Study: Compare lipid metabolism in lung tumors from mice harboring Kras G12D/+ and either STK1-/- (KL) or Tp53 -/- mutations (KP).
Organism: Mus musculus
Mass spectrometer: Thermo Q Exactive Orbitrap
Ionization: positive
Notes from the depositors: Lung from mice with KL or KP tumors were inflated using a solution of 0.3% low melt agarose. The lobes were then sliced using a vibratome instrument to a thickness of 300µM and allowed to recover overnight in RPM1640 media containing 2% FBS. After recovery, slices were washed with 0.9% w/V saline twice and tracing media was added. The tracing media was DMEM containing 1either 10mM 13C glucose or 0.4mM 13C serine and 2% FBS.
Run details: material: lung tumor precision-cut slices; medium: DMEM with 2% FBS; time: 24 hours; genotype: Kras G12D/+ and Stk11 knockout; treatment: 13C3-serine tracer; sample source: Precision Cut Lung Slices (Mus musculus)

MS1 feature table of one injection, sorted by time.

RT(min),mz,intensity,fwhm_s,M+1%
14.70,836.744,7.8e5,9,-
14.70,838.750,6.8e5,14,-
14.71,1499.411,8.2e5,15,-
14.71,1397.949,7.9e5,8,-
14.71,1001.836,7.0e5,19,-
14.71,776.725,6.5e5,13,-
14.71,918.745,2.0e6,20,-
14.71,921.754,1.6e6,27,26
14.71,825.676,1.5e6,13,42
14.71,709.537,1.4e6,6,-
14.71,948.704,1.0e6,10,57
14.72,686.571,1.1e6,6,48
14.72,840.648,8.6e5,13,46
14.73,904.815,7.8e6,23,-
14.73,908.767,1.0e6,19,-
14.73,954.830,1.0e6,23,-
14.74,821.724,6.4e6,12,49
14.74,917.742,5.8e6,24,-
14.74,897.714,3.5e6,10,27
14.74,825.738,2.7e6,12,80
14.74,824.673,2.4e6,13,-
14.74,829.750,1.6e6,12,72
14.74,822.666,1.2e6,12,40
14.74,1501.409,8.7e5,15,59
14.74,710.541,7.9e5,6,-
14.75,754.598,4.4e6,8,51
14.75,891.727,1.4e6,12,-
14.76,824.734,2.4e6,12,-
14.77,742.634,8.8e5,9,-
14.77,890.723,2.6e6,11,-
14.77,821.663,2.2e6,13,-
14.77,654.551,9.5e5,6,-
14.77,945.693,8.0e5,12,-
14.78,905.817,2.6e6,22,32
14.78,593.550,6.8e5,6,52
14.79,678.667,6.6e6,6,41
14.79,828.684,1.6e6,13,-
14.80,676.660,4.6e6,6,-
14.80,677.663,4.5e6,6,-
14.81,685.537,3.8e6,6,42
14.81,645.637,1.4e6,6,-
14.82,905.757,2.1e6,20,66
14.82,701.511,8.0e5,6,52
14.82,912.842,6.9e5,21,-
14.82,700.649,5.9e5,8,-
14.83,662.644,4.2e6,7,47
14.83,1032.896,7.8e5,29,78
14.83,1076.918,6.4e5,21,-
14.84,644.634,2.8e6,7,-
14.84,980.278,2.4e6,6,96
14.84,875.691,1.2e6,20,-
14.84,804.614,9.2e5,6,52
14.84,829.688,8.7e5,13,-
14.84,642.566,8.7e5,12,54
14.84,620.634,8.4e5,6,-
14.84,551.539,8.0e5,6,41
14.84,624.592,5.4e6,16,40
14.84,858.695,3.4e6,10,57
14.84,840.728,3.2e6,6,47
14.84,950.817,3.0e6,28,69
14.84,875.753,1.4e6,20,-
14.84,974.720,1.3e6,20,61
14.84,897.694,1.0e6,15,-
14.84,862.711,1.0e6,6,56
14.84,569.550,7.1e5,5,-
14.84,586.577,6.7e5,5,-
14.85,1075.914,1.0e6,25,-
14.85,874.750,9.9e5,21,-
14.87,871.679,1.4e6,15,-
14.87,804.685,1.3e6,12,-
14.87,876.758,9.8e5,20,-
14.88,874.688,2.0e6,21,-
14.88,877.760,1.2e6,21,-
14.88,574.491,6.1e5,10,-
14.89,692.618,3.0e6,8,55
14.90,872.682,9.3e5,14,-
14.90,890.662,8.6e5,17,-
14.90,1032.820,6.7e5,7,70
14.91,1440.991,2.4e6,6,88
14.91,1423.964,1.7e6,7,85
14.91,860.676,8.6e5,7,81
14.91,735.554,6.4e5,6,75
14.91,573.488,1.5e6,6,-
14.91,813.637,1.2e6,12,-
14.91,879.768,1.1e6,19,59
14.91,1445.946,1.0e6,7,85
14.91,878.764,8.5e5,19,-
14.92,657.581,3.4e6,7,49
14.92,766.634,1.5e6,7,56
14.92,802.679,1.4e6,12,-
14.92,779.748,1.2e6,39,-
14.92,600.608,7.4e5,7,63
14.93,780.614,1.6e6,7,61
14.93,815.784,1.4e6,10,51
14.93,837.738,1.0e6,12,52
14.93,809.704,6.6e5,12,-
14.94,640.651,7.1e6,6,32
14.94,800.673,6.8e6,13,-
14.94,639.648,6.1e6,6,-
14.94,808.760,2.8e6,10,-
14.94,830.699,2.3e6,10,48
14.94,798.666,2.3e6,13,41
14.94,810.767,2.1e6,10,-
14.94,742.598,1.8e6,7,-
14.94,679.563,1.5e6,7,39
14.94,836.733,7.3e5,14,-
14.95,811.771,2.6e6,12,56
14.95,806.692,1.1e6,12,60
14.95,832.734,1.1e6,8,-
14.96,817.650,1.1e6,13,-
14.96,712.681,8.4e5,7,-
14.97,807.757,6.4e6,12,-
14.97,809.763,3.5e6,11,-
14.97,778.744,2.3e6,20,-
14.97,550.482,7.9e5,10,-
14.98,797.663,3.9e6,12,-
14.98,668.582,8.8e5,13,-
14.98,801.676,3.5e6,12,-
14.98,816.647,1.8e6,14,-
14.98,808.700,1.2e6,13,-
14.98,743.602,8.0e5,7,-
14.98,612.592,6.4e5,25,38
14.99,896.711,6.0e6,9,56
14.99,754.692,6.6e5,11,71
15.00,757.702,1.0e6,11,46
15.00,971.710,8.8e5,19,74
15.00,520.509,8.3e5,19,52
15.00,664.660,7.5e5,6,-
15.00,780.751,6.9e5,15,-
15.03,865.713,4.0e6,9,-
15.03,666.666,1.0e6,5,38
15.03,665.663,8.8e5,6,-
15.05,1450.311,1.4e6,7,97
15.05,1447.300,8.9e5,7,104
15.06,709.692,2.9e6,7,-
15.06,1350.372,2.3e6,12,132
15.06,1355.370,1.2e6,12,-
15.07,614.623,3.9e6,6,43
15.07,908.710,9.0e5,9,75
15.08,688.600,2.8e6,7,42
15.08,623.503,6.7e5,25,-
15.09,1354.370,1.8e6,11,-
15.09,856.715,1.0e6,15,-
15.10,710.696,1.4e6,8,-
15.10,1491.006,6.0e5,7,-
15.11,608.634,5.2e6,7,45
15.11,1356.369,6.6e5,9,-
15.12,756.613,1.7e6,6,47
15.13,1492.010,6.1e5,8,-
15.14,599.503,3.7e6,8,38
15.14,1473.973,7.7e5,9,57
15.14,844.681,7.4e5,6,-
15.15,1467.007,3.2e6,7,97
15.15,1449.980,2.7e6,6,74
15.15,718.598,7.6e5,8,63
15.15,910.823,7.0e5,15,-
15.16,583.566,5.3e6,6,41
15.16,868.678,1.1e6,12,65
15.16,1043.780,8.0e5,8,68
15.17,565.555,4.5e6,6,36
15.17,660.656,1.3e6,7,23
15.17,1471.962,1.3e6,7,89
15.17,698.642,1.2e6,7,-
15.18,1040.770,1.7e6,8,73
15.18,884.710,1.2e6,8,74
15.18,893.858,7.9e5,11,-
15.18,887.746,2.3e6,18,-
15.18,848.743,1.9e6,19,-
15.18,620.634,1.5e6,6,45
15.19,718.634,2.9e6,13,49
15.19,980.865,1.6e6,17,-
15.19,852.645,1.4e6,8,57
15.19,873.694,7.5e5,16,-
15.20,853.760,1.4e6,20,61
15.20,598.577,1.1e6,7,32
15.20,984.884,9.8e5,20,-
15.20,656.631,7.4e5,7,-
15.21,982.881,2.5e6,30,-
15.21,884.766,1.1e6,12,-
15.21,986.889,1.0e6,19,-
15.21,934.822,7.2e5,20,-
15.21,581.550,6.7e5,5,34
15.21,937.667,6.2e5,12,70
15.22,847.739,5.6e6,23,-
15.22,924.704,3.0e6,11,56
15.22,732.614,2.4e6,6,51
15.22,849.747,1.6e6,13,71
15.22,888.748,1.3e6,16,-
15.22,860.806,1.2e6,21,63
15.22,910.854,9.2e5,41,-
15.22,881.757,8.8e5,13,-
15.22,887.809,8.2e5,16,-
15.22,895.834,7.9e5,12,56
15.22,531.462,7.3e5,105,-
15.22,857.773,6.5e5,10,-
15.23,921.694,1.8e6,10,65
15.23,925.768,1.2e6,9,67
15.23,940.678,1.0e6,9,54
15.23,920.311,9.6e5,6,87
15.23,889.844,9.0e5,13,66
